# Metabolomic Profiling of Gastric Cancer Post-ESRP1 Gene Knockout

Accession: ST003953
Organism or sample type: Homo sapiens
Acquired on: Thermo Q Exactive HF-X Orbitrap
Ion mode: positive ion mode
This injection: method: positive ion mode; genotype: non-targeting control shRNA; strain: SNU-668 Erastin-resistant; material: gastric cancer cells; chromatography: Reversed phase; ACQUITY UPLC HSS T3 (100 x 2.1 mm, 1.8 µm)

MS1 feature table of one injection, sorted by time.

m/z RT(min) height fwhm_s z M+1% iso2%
413.2105 7.08 9.2e5 2 - - -
744.4918 7.08 8.4e5 12 - - -
409.1826 7.08 8.2e5 6 - - -
455.4086 7.09 4.8e6 4 1 39 -
487.3591 7.09 2.4e6 52 - - -
251.1610 7.09 1.3e6 12 - - -
281.1643 7.09 1.3e6 47 - - -
500.3623 7.09 1.2e6 28 - - -
729.5221 7.09 9.8e5 5 - - -
84.0757 7.09 8.4e5 9 - - -
493.3641 7.10 5.0e6 4 1 27 -
388.2530 7.10 1.1e6 9 - - -
479.3317 7.10 1.0e6 25 - - -
305.2638 7.10 8.5e5 6 - - -
864.5230 7.10 8.1e5 5 - - -
102.1242 7.10 2.9e6 6 - - -
116.8910 7.10 8.3e5 6 - - -
449.5314 7.11 1.3e6 4 - - -
215.1251 7.12 1.6e6 29 - - -
163.1479 7.12 1.1e6 10 - - -
419.3134 7.12 8.1e5 13 - - -
80.9483 7.13 1.2e7 4 - - -
387.2341 7.13 8.2e5 9 - - -
191.1210 7.14 1.8e6 40 - - -
728.5185 7.14 1.4e6 10 - - -
317.1928 7.14 1.2e6 32 - - -
447.2915 7.14 1.2e6 16 - - -
399.2708 7.14 1.1e6 9 - - -
376.2391 7.14 9.4e5 19 - - -
361.1928 7.14 8.8e5 3 - - -
509.3151 7.14 8.1e5 3 - - -
217.1044 7.15 1.7e6 47 - - -
365.1565 7.15 9.3e5 23 - - -
449.1872 7.16 1.2e6 2 - - -
561.4225 7.16 1.2e6 25 - - -
88.0972 7.16 1.1e6 8 - - -
82.0656 7.17 7.3e6 7 - - -
89.1095 7.17 8.2e5 10 - - -
112.8958 7.17 1.4e7 2 - - -
139.9145 7.17 4.8e6 12 - - -
94.0454 7.17 3.5e6 3 - - -
211.1933 7.17 1.8e6 25 - - -
722.5526 7.17 1.2e6 3 - - -
416.3101 7.17 1.0e6 24 - - -
199.1690 7.17 7.9e5 12 - - -
80.0499 7.18 1.5e7 19 - - -
151.0350 7.18 3.7e6 3 - - -
170.0660 7.18 3.1e6 3 - - -
242.1169 7.18 8.9e5 25 - - -
88.1284 7.18 8.8e5 3 - - -
282.2717 7.19 5.0e6 14 - - -
544.3360 7.19 8.3e5 4 - - -
96.9221 7.20 1.4e7 21 - - -
102.1243 7.20 2.6e6 7 - - -
282.2602 7.20 2.0e6 23 - - -
282.1904 7.20 1.2e6 8 - - -
301.1615 7.20 1.1e6 28 - - -
383.2757 7.20 8.3e5 7 - - -
112.8958 7.21 1.4e7 2 - - -
363.2243 7.21 3.7e6 47 - - -
267.2557 7.21 1.6e6 14 - - -
79.0758 7.21 1.3e6 23 - - -
409.2705 7.21 1.1e6 7 - - -
329.1658 7.21 2.3e6 46 - - -
463.3013 7.21 8.8e5 3 - - -
536.1640 7.22 1.7e6 7 1 44 -
432.2792 7.22 9.0e5 21 - - -
610.1827 7.23 1.4e6 19 - - -
417.2449 7.24 2.6e6 44 - - -
394.3002 7.24 1.5e6 30 - - -
84.0841 7.25 1.4e6 2 - - -
282.3644 7.25 1.1e6 14 - - -
114.0663 7.25 9.6e5 8 - - -
208.9181 7.26 1.3e6 22 - - -
480.3116 7.26 8.8e5 9 - - -
453.2082 7.26 8.8e5 7 - - -
320.1545 7.26 8.2e5 5 - - -
422.2689 7.27 9.8e5 19 - - -
102.1362 7.28 9.2e5 7 - - -
388.2530 7.28 8.6e5 9 - - -
102.1087 7.28 3.0e6 7 - - -
302.2448 7.28 1.1e6 32 - - -
379.1906 7.28 1.1e6 7 - - -
88.0970 7.28 9.7e5 7 - - -
393.2086 7.29 2.2e6 43 - - -
259.1511 7.29 1.9e6 15 - - -
684.2011 7.29 1.2e6 19 - - -
282.1897 7.29 1.1e6 6 - - -
449.1826 7.29 1.1e6 3 - - -
150.0265 7.29 9.6e5 10 - - -
502.3769 7.30 1.0e6 25 - - -
226.2117 7.30 9.8e5 4 - - -
335.2184 7.30 9.6e5 8 - - -
643.5035 7.30 9.1e5 6 - - -
642.5138 7.30 9.1e5 7 - - -
359.2031 7.31 3.6e6 47 1 24 -
240.2274 7.31 2.0e6 10 - - -
255.2370 7.31 1.0e6 12 - - -
611.1835 7.31 9.6e5 13 - - -
304.1805 7.32 7.6e6 47 - - -
117.1468 7.32 3.7e6 47 - - -
223.8837 7.32 2.0e6 11 - - -
144.1745 7.32 1.7e6 44 - - -
142.1225 7.32 1.3e7 35 - - -
641.5111 7.32 2.7e6 5 - - -
250.9026 7.32 8.5e5 18 - - -
593.3858 7.33 5.1e6 49 - - -
105.0425 7.33 3.9e6 32 - - -
437.2332 7.33 3.0e6 45 - - -
297.8160 7.33 2.6e6 15 - - -
657.4839 7.33 1.2e6 8 - - -
581.3981 7.33 7.9e5 5 - - -
536.3474 7.34 6.1e6 47 - - -
128.1433 7.34 5.5e6 76 - - -
449.3297 7.34 1.3e6 4 - - -
308.8611 7.34 9.2e5 6 - - -
266.8765 7.35 2.1e6 21 - - -
331.2083 7.35 1.9e6 26 - - -
268.1929 7.35 1.0e6 30 - - -
242.2249 7.35 7.8e5 20 - - -
225.2088 7.35 8.7e6 47 - - -
102.1467 7.35 3.1e6 6 - - -
227.2059 7.35 3.0e6 45 - - -
165.9253 7.35 2.2e6 24 - - -
225.8808 7.35 1.5e6 14 - - -
196.8649 7.35 1.4e6 15 - - -
282.8504 7.35 1.3e6 16 - - -
326.8320 7.35 1.3e6 12 - - -
268.8736 7.35 9.6e5 8 - - -
107.9670 7.36 1.1e7 17 - - -
663.4524 7.36 8.7e6 4 1 52 14
275.1190 7.36 6.6e6 53 - - -
764.5352 7.36 3.3e6 4 1 46 22
266.2433 7.36 1.4e6 11 - - -
88.1276 7.36 1.0e6 51 - - -
383.2758 7.36 8.5e5 12 - - -
764.5724 7.37 9.5e6 4 1 55 19
750.5581 7.37 6.2e6 4 1 50 21
685.4345 7.37 5.7e6 4 1 56 -
173.0782 7.37 4.3e6 49 - - -
701.4090 7.37 3.5e6 4 1 44 -
207.0986 7.37 9.1e5 14 - - -
450.3816 7.37 8.0e5 8 - - -
90.9770 7.38 7.4e6 27 - - -
130.0862 7.38 1.8e6 16 - - -
724.5267 7.38 1.8e6 3 - - -
154.8803 7.38 9.8e5 8 - - -
449.1893 7.38 7.9e5 3 - - -
167.9223 7.38 7.9e5 15 - - -
123.9408 7.39 7.3e6 26 - - -
241.2214 7.39 5.6e6 25 - - -
122.0965 7.39 2.1e6 54 - - -
261.1304 7.39 2.0e6 43 - - -
116.8910 7.39 1.9e6 12 - - -
746.5077 7.39 1.9e6 5 - - -
232.8963 7.39 1.6e6 11 - - -
340.8088 7.39 1.4e6 15 - - -
342.8061 7.39 1.3e6 15 - - -
371.7484 7.39 1.3e6 12 - - -
375.7429 7.39 1.1e6 9 - - -
651.4272 7.39 1.1e6 29 - - -
429.7067 7.39 1.1e6 7 - - -
330.7527 7.39 1.1e6 12 - - -
301.8103 7.39 1.0e6 16 - - -
298.2063 7.39 8.4e5 24 - - -
242.9251 7.39 7.9e5 11 - - -
82.9453 7.39 8.5e6 22 - - -
299.8131 7.39 3.1e6 14 - - -
102.1096 7.39 2.6e6 4 - - -
222.8675 7.39 1.8e6 12 - - -
398.7675 7.39 1.3e6 11 - - -
171.0990 7.39 1.1e6 15 - - -
384.7904 7.39 9.8e5 19 - - -
609.3596 7.39 8.5e5 16 - - -
208.8906 7.39 8.0e5 4 - - -
477.2184 7.39 8.0e5 4 - - -
174.9379 7.39 8.0e5 5 - - -
239.8576 7.40 3.0e6 13 - - -
241.8546 7.40 2.1e6 14 - - -
431.7039 7.40 1.7e6 8 - - -
324.8349 7.40 1.6e6 13 - - -
141.9127 7.40 1.5e6 9 - - -
281.8422 7.40 1.4e6 8 - - -
183.8964 7.40 1.4e6 14 - - -
355.7745 7.40 1.3e6 10 - - -
449.6749 7.40 1.3e6 9 - - -
458.7228 7.40 1.2e6 13 - - -
419.2937 7.40 1.2e6 4 - - -
489.6624 7.40 1.1e6 10 - - -
409.1826 7.40 1.1e6 16 - - -
474.6965 7.40 9.0e5 12 - - -
416.7384 7.40 8.9e5 12 - - -
191.9279 7.40 8.5e5 11 - - -
493.2761 7.41 1.2e7 44 - - -
98.9190 7.41 8.3e6 17 - - -
305.1564 7.41 2.6e6 29 - - -
349.1824 7.41 2.5e6 32 - - -
106.9508 7.41 1.9e6 21 - - -
373.7455 7.41 1.6e6 12 - - -
305.1825 7.41 1.2e6 45 - - -
415.7300 7.41 1.1e6 15 - - -
406.6823 7.41 1.1e6 9 - - -
359.7688 7.41 1.0e6 7 - - -
270.7971 7.41 1.0e6 13 - - -
88.0973 7.41 8.7e5 5 - - -
158.9640 7.41 8.6e5 6 - - -
445.6808 7.41 8.3e5 6 - - -
102.1083 7.42 2.6e6 2 - - -
106.0865 7.42 1.9e6 8 - - -
357.7716 7.42 1.6e6 13 - - -
240.8387 7.42 1.2e6 5 - - -
552.3218 7.42 1.2e6 8 - - -
121.9744 7.42 1.1e6 10 - - -
491.6595 7.42 1.1e6 8 - - -
274.7914 7.42 1.1e6 8 - - -
442.7490 7.42 1.0e6 8 - - -
382.7933 7.42 1.0e6 10 - - -
206.8936 7.42 1.0e6 10 - - -
199.8704 7.42 9.7e5 8 - - -
249.8864 7.42 9.5e5 13 - - -
313.7898 7.42 2.9e6 7 - - -
170.8542 7.42 1.8e6 7 - - -
267.1851 7.42 1.6e6 22 - - -
230.8098 7.42 1.4e6 12 - - -
537.3500 7.42 1.4e6 45 - - -
290.7654 7.42 1.3e6 8 - - -
271.8054 7.42 1.2e6 10 - - -
283.8392 7.42 1.2e6 15 - - -
248.8701 7.42 1.0e6 8 - - -
505.6362 7.42 1.0e6 9 - - -
206.1385 7.42 8.9e5 5 - - -
456.7258 7.42 8.5e5 8 - - -
181.8991 7.43 3.1e6 21 - - -
214.8358 7.43 1.9e6 15 - - -
286.7711 7.43 1.7e6 8 - - -
272.7942 7.43 1.6e6 10 - - -
198.8619 7.43 1.6e6 11 - - -
389.7194 7.43 1.3e6 8 - - -
346.7267 7.43 1.3e6 8 - - -
138.9064 7.43 1.2e6 11 - - -
400.7644 7.43 1.2e6 14 - - -
433.7011 7.43 1.1e6 9 - - -
387.7222 7.43 1.0e6 8 - - -
332.7498 7.43 1.0e6 10 - - -
356.7827 7.43 9.8e5 12 - - -
348.7239 7.43 9.4e5 4 - - -
414.7412 7.43 8.9e5 7 - - -
611.1834 7.43 8.6e5 3 - - -
364.6977 7.43 8.6e5 5 - - -
249.1568 7.43 8.5e5 5 - - -
532.6555 7.43 8.4e5 5 - - -
464.6406 7.43 8.4e5 4 - - -
84.9117 7.43 8.2e5 3 - - -
184.9854 7.43 7.8e5 5 - - -
377.1927 7.44 1.2e7 51 1 24 7
139.9145 7.44 8.3e6 18 - - -
319.1510 7.44 5.3e6 49 1 19 -
150.1123 7.44 4.5e6 15 - - -
79.9902 7.44 3.3e6 34 - - -
494.2797 7.44 3.3e6 36 - - -
122.9246 7.44 2.9e6 8 - - -
315.7871 7.44 2.8e6 12 - - -
102.1469 7.44 2.4e6 5 - - -
255.8315 7.44 2.3e6 12 - - -
102.1321 7.44 2.2e6 5 - - -
331.7611 7.44 2.0e6 5 - - -
212.8387 7.44 2.0e6 13 - - -
172.8514 7.44 1.8e6 7 - - -
129.1022 7.44 1.7e6 13 - - -
304.7421 7.44 1.6e6 5 - - -
148.0966 7.44 1.5e6 18 - - -
246.7838 7.44 1.2e6 5 - - -
317.7842 7.44 1.2e6 12 - - -
495.2756 7.44 1.2e6 17 - - -
224.8919 7.44 1.1e6 14 - - -
273.8026 7.44 1.1e6 5 - - -
420.6589 7.44 1.1e6 8 - - -
404.6851 7.44 1.0e6 6 - - -
136.0617 7.44 9.7e5 17 - - -
268.1930 7.44 9.6e5 4 - - -
458.4194 7.44 9.5e5 5 - - -
114.8928 7.45 9.2e6 8 - - -
113.1075 7.45 7.6e6 7 - - -
447.6778 7.45 1.9e6 5 - - -
317.1143 7.45 1.9e6 32 - - -
238.8414 7.45 1.6e6 8 - - -
127.0727 7.45 1.4e6 7 - - -
306.7394 7.45 1.1e6 6 - - -
254.8154 7.45 8.3e5 2 - - -
576.4739 7.45 7.9e5 3 - - -
88.0761 7.46 6.8e6 12 - - -
257.8288 7.46 2.3e6 8 - - -
288.7683 7.46 1.9e6 8 - - -
197.8731 7.46 1.7e6 13 - - -
329.7638 7.46 1.4e6 8 - - -
302.7452 7.46 1.1e6 8 - - -
507.6334 7.46 1.1e6 9 - - -
422.6561 7.46 1.0e6 6 - - -
141.1133 7.46 5.5e6 8 - - -
362.2407 7.46 1.3e6 13 - - -
311.3132 7.47 7.8e6 5 - - -
247.2416 7.47 7.0e6 5 1 20 -
563.5500 7.47 4.8e6 7 - - -
245.2259 7.47 3.8e6 5 1 26 -
134.0712 7.47 3.8e6 6 - - -
278.2475 7.47 3.1e6 4 - - -
561.5341 7.47 2.1e6 5 - - -
79.0759 7.47 1.7e6 4 - - -
135.1168 7.47 1.6e6 4 - - -
283.1508 7.47 1.6e6 29 - - -
261.1095 7.47 1.4e6 30 - - -
391.2291 7.47 1.3e6 6 - - -
312.3257 7.47 1.2e6 2 - - -
280.1620 7.47 8.7e5 4 - - -
114.0915 7.48 1.4e7 3 1 9 -
254.2474 7.48 7.9e6 5 1 17 -
338.3409 7.48 4.7e6 4 - - -
198.1850 7.48 3.5e6 4 - - -
212.2006 7.48 2.6e6 5 - - -
184.1694 7.48 2.5e6 5 - - -
100.0760 7.48 2.5e6 4 - - -
772.5838 7.48 2.3e6 4 - - -
170.1538 7.48 2.1e6 4 - - -
226.2163 7.48 2.1e6 4 - - -
156.1382 7.48 1.8e6 4 - - -
240.2319 7.48 1.4e6 4 - - -
149.1324 7.48 1.3e6 5 - - -
111.0806 7.48 1.1e6 3 - - -
70.5687 7.48 1.1e6 4 - - -
150.0266 7.48 1.1e6 4 - - -
107.0858 7.48 1.1e6 11 - - -
149.0960 7.48 9.9e5 6 - - -
167.1066 7.48 9.8e5 6 - - -
97.1015 7.48 9.4e5 3 - - -
288.2892 7.48 9.1e5 10 - - -
111.0204 7.48 8.6e5 4 - - -
95.0442 7.49 1.0e7 1 - - -
83.0860 7.49 5.7e6 9 - - -
455.3204 7.49 3.4e6 3 1 32 -
228.2320 7.49 2.2e6 6 - - -
114.0736 7.49 1.9e6 4 - - -
85.0783 7.49 1.7e6 4 - - -
293.2833 7.49 1.3e6 4 - - -
199.1691 7.49 9.3e5 5 - - -
103.1120 7.50 9.1e6 6 - - -
83.0376 7.50 5.7e6 2 - - -
83.0608 7.50 4.7e6 7 - - -
85.1016 7.50 3.3e6 8 - - -
398.2811 7.50 2.3e6 6 - - -
217.9957 7.50 1.7e6 2 - - -
746.5674 7.50 1.5e6 4 - - -
79.0421 7.50 9.8e5 2 - - -
766.5954 7.50 2.0e6 2 - - -
303.1647 7.51 3.2e6 8 - - -
339.1413 7.51 1.9e6 2 - - -
266.2035 7.52 6.0e6 7 - - -
408.2698 7.53 9.2e6 5 - - -
621.4974 7.53 6.0e6 3 1 57 63
399.2608 7.53 5.4e6 4 - - -
495.3520 7.53 2.5e6 4 - - -
456.3075 7.53 2.4e6 3 - - -
403.7797 7.53 2.3e6 3 - - -
545.3802 7.53 2.0e6 2 - - -
203.0673 7.53 1.7e6 2 - - -
214.1673 7.53 9.5e6 8 2 41 -
367.2434 7.53 8.4e6 4 - - -
410.3105 7.53 6.1e6 10 - - -
292.0084 7.53 5.3e6 6 - - -
427.3011 7.53 5.1e6 4 - - -
365.2277 7.53 4.8e6 5 - - -
185.0304 7.53 4.8e6 6 - - -
205.0666 7.53 4.7e6 6 - - -
619.4797 7.53 3.9e6 3 - - -
216.0633 7.53 3.8e6 4 - - -
398.2660 7.53 3.8e6 5 - - -
183.0369 7.53 3.3e6 3 - - -
322.0049 7.53 3.2e6 5 - - -
390.7717 7.53 2.4e6 4 - - -
425.9567 7.53 1.9e6 4 - - -
282.9756 7.54 1.3e7 5 1 29 28
74.0325 7.54 1.2e7 2 - - -
271.9767 7.54 1.2e7 6 1 29 48
293.0046 7.54 1.1e7 5 - - -
247.1134 7.54 7.8e6 6 - - -
391.2799 7.54 6.9e6 14 1 43 -
192.6464 7.54 6.9e6 7 - - -
439.9977 7.54 5.9e6 4 - - -
379.2353 7.54 5.7e6 4 - - -
204.0645 7.54 5.4e6 4 - - -
401.9354 7.54 5.1e6 5 - - -
310.0382 7.54 4.8e6 5 1 35 59
446.1729 7.54 4.7e6 4 - - -
206.0871 7.54 4.6e6 5 - - -
300.0094 7.54 4.4e6 4 - - -
341.0359 7.54 3.5e6 5 - - -
361.9054 7.54 3.2e6 4 - - -
396.2620 7.54 3.1e6 4 - - -
276.9850 7.54 3.0e6 4 - - -
228.9889 7.54 3.0e6 4 - - -
324.0021 7.54 3.0e6 4 - - -
